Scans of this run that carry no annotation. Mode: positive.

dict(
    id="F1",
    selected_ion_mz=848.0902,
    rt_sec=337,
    peaks=[(147.1486, 141), (187.1077, 114), (353.1349, 110), (366.1435, 139), (437.1920, 1000), (438.1969, 550), (455.2883, 110), (598.2903, 135), (612.1152, 110), (807.9927, 143)]
)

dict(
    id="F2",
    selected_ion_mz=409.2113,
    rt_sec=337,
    peaks=[(164.1060, 100), (172.0389, 1000), (173.0402, 204), (182.1157, 99), (190.0482, 580), (191.0533, 222), (263.0771, 68), (335.1360, 240), (336.1415, 58), (353.1454, 126)]
)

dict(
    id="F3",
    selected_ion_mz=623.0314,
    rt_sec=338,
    peaks=[(99.0546, 444), (120.0790, 592), (129.1082, 444), (135.1160, 397), (276.2116, 397), (339.2854, 580), (456.2817, 391), (477.9915, 462), (539.9986, 906), (623.0385, 1000)]
)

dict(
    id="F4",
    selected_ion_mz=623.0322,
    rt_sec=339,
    peaks=[(136.0807, 469), (159.0811, 390), (207.1206, 339), (274.1044, 695), (291.2345, 356), (308.0983, 407), (339.2885, 1000), (363.2969, 367), (603.5312, 672), (623.0285, 961)]
)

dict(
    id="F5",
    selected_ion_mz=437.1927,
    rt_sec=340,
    peaks=[(95.0869, 87), (188.0325, 138), (198.0921, 81), (206.0378, 81), (222.9852, 83), (313.1962, 87), (325.2646, 98), (344.7208, 96), (416.6750, 95), (437.1921, 1000)]
)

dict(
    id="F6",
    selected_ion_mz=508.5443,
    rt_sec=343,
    peaks=[(120.0789, 160), (129.1059, 170), (171.0704, 163), (211.1105, 158), (285.9562, 167), (301.1522, 163), (305.0318, 151), (314.1396, 172), (338.2700, 151), (508.5418, 1000)]
)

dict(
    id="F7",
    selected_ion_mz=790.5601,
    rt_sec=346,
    peaks=[(136.0852, 183), (147.1125, 204), (184.0708, 1000), (185.1578, 202), (186.0787, 186), (339.2968, 225), (437.1925, 207), (604.5391, 202), (605.5496, 597), (606.5488, 271)]
)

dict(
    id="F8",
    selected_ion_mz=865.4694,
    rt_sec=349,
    peaks=[(118.0898, 152), (186.0732, 166), (341.2198, 152), (437.1899, 287), (438.1969, 172), (447.2459, 177), (453.1672, 1000), (454.1729, 221), (455.1740, 184), (603.5411, 163)]
)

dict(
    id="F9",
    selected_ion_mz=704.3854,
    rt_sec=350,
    peaks=[(184.0718, 1000), (215.0541, 125), (229.1547, 136), (275.0993, 116), (281.1229, 121), (293.2090, 201), (388.7231, 114), (437.1904, 306), (602.4552, 121), (701.5558, 159)]
)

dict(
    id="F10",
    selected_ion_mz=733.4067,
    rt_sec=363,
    peaks=[(159.0988, 148), (174.1339, 158), (184.0724, 1000), (185.0735, 165), (209.1310, 146), (236.1522, 203), (321.2045, 195), (437.1936, 696), (590.5555, 148), (730.9285, 156)]
)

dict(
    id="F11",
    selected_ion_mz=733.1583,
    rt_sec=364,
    peaks=[(175.0322, 125), (184.0717, 1000), (185.0765, 195), (316.6889, 137), (319.1665, 159), (437.1931, 703), (438.1928, 171), (495.3775, 131), (529.3555, 130), (556.7545, 151)]
)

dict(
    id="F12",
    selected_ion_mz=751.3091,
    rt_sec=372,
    peaks=[(337.1046, 410), (338.1049, 102), (361.2722, 60), (362.2774, 30), (392.2836, 23), (437.1924, 1000), (438.1958, 287), (439.2003, 26)]
)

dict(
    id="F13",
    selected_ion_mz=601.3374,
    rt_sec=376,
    peaks=[(137.0810, 141), (243.1342, 141), (246.0941, 146), (302.1362, 174), (317.0622, 323), (317.2159, 125), (339.2831, 220), (341.3029, 1000), (342.3069, 519), (421.2679, 269)]
)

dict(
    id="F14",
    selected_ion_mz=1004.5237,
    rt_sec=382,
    peaks=[(283.1250, 955), (285.1251, 321), (414.1675, 1000), (415.1758, 194), (416.1659, 237), (513.2438, 177), (514.2320, 235), (515.2250, 180), (518.3191, 163), (524.2781, 211)]
)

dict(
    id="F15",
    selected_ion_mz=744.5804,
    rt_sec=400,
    peaks=[(104.1080, 76), (125.0011, 34), (184.0713, 1000), (185.0736, 52), (313.3570, 81), (337.2652, 55), (339.2798, 54), (496.3482, 83), (603.5334, 140), (605.5560, 112)]
)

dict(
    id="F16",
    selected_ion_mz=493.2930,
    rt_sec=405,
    peaks=[(104.1083, 434), (184.0710, 712), (198.0510, 211), (280.2701, 164), (339.2874, 222), (353.3046, 1000), (354.3005, 161), (475.2748, 174), (478.3242, 177), (491.3288, 150)]
)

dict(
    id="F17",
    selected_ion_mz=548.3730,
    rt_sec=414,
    peaks=[(104.1083, 206), (105.0747, 176), (124.9978, 212), (166.0655, 168), (176.9901, 200), (184.0724, 1000), (341.3058, 347), (461.2601, 267), (462.2690, 206), (548.3749, 254)]
)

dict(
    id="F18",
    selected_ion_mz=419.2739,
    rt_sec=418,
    peaks=[(122.0693, 152), (134.0675, 149), (137.1346, 152), (180.9540, 161), (184.0698, 276), (298.2854, 170), (330.2380, 179), (339.2201, 182), (359.2464, 166), (419.2739, 1000)]
)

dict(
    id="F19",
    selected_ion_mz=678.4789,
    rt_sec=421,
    peaks=[(133.0862, 292), (165.0909, 76), (184.0726, 1000), (185.0733, 101), (235.1248, 119), (247.2062, 95), (291.2318, 228), (323.1887, 112), (341.3888, 76), (661.4573, 68)]
)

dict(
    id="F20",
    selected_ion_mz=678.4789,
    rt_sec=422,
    peaks=[(133.0853, 429), (177.1109, 307), (184.0717, 1000), (185.0762, 168), (186.0795, 106), (247.2083, 125), (291.2310, 484), (309.1915, 117), (317.2468, 99), (335.2570, 149)]
)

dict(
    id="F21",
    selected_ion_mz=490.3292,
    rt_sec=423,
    peaks=[(161.1337, 181), (176.9912, 346), (220.2095, 224), (318.3150, 1000), (319.3205, 211), (320.3324, 188), (336.3264, 563), (445.2652, 397), (446.2945, 245), (488.3607, 266)]
)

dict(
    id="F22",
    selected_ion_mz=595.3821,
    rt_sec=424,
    peaks=[(104.1050, 170), (177.1090, 66), (184.0701, 88), (292.2363, 55), (301.1421, 73), (314.2702, 55), (317.1145, 104), (319.2187, 57), (495.0908, 59), (595.3817, 1000)]
)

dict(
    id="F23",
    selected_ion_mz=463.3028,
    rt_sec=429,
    peaks=[(107.0954, 21), (155.0087, 24), (199.0923, 28), (294.3133, 386), (295.3183, 25), (312.3242, 84), (337.1607, 38), (392.2935, 24), (448.3208, 19), (463.3015, 1000)]
)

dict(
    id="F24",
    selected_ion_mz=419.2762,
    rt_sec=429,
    peaks=[(121.1059, 44), (142.0614, 61), (171.0616, 59), (184.0712, 58), (223.0483, 60), (231.1296, 44), (275.1951, 45), (293.1292, 102), (333.1661, 48), (419.2761, 1000)]
)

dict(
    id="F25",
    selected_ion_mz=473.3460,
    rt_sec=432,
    peaks=[(135.0963, 106), (137.1325, 75), (163.0523, 79), (229.9767, 70), (252.1472, 74), (264.2728, 75), (335.0062, 79), (360.0689, 70), (376.2674, 86), (473.3450, 1000)]
)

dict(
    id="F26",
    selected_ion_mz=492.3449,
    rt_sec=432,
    peaks=[(109.1046, 151), (155.0085, 282), (184.0749, 247), (320.3304, 1000), (321.3337, 239), (338.3414, 253), (353.3167, 149), (387.2239, 141), (392.1134, 159), (419.3093, 175)]
)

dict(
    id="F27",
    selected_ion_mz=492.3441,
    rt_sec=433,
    peaks=[(155.0099, 264), (276.0630, 204), (320.3295, 1000), (321.3332, 269), (338.3400, 381), (418.3056, 428), (419.2601, 214), (435.2185, 209), (446.2749, 187), (492.3431, 177)]
)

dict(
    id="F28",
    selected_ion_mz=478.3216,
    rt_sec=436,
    peaks=[(95.0870, 80), (155.0103, 110), (175.1427, 81), (230.9513, 77), (308.3323, 105), (339.2829, 163), (341.3019, 129), (417.3857, 87), (461.2336, 78), (478.3224, 1000)]
)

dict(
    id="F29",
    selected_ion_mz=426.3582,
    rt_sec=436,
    peaks=[(125.0005, 127), (178.9861, 127), (184.0694, 165), (240.0312, 182), (295.1945, 165), (309.2751, 176), (310.2829, 244), (321.2333, 138), (324.3236, 1000), (325.3286, 337)]
)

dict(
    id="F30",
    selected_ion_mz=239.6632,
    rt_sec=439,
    peaks=[(109.1000, 234), (122.0913, 164), (125.0946, 164), (151.0922, 300), (165.1021, 438), (199.0165, 149), (203.1263, 179), (204.1162, 379), (218.1318, 1000), (236.8491, 171)]
)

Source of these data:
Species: Homo sapiens
MS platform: maXis
Run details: material: cystic fibrosis sputum; treatment: uncultured sputum; clinical group: cystic fibrosis
Data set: WinCF pH Experiment Dec 2015
Keywords: Cystic Fibrosis
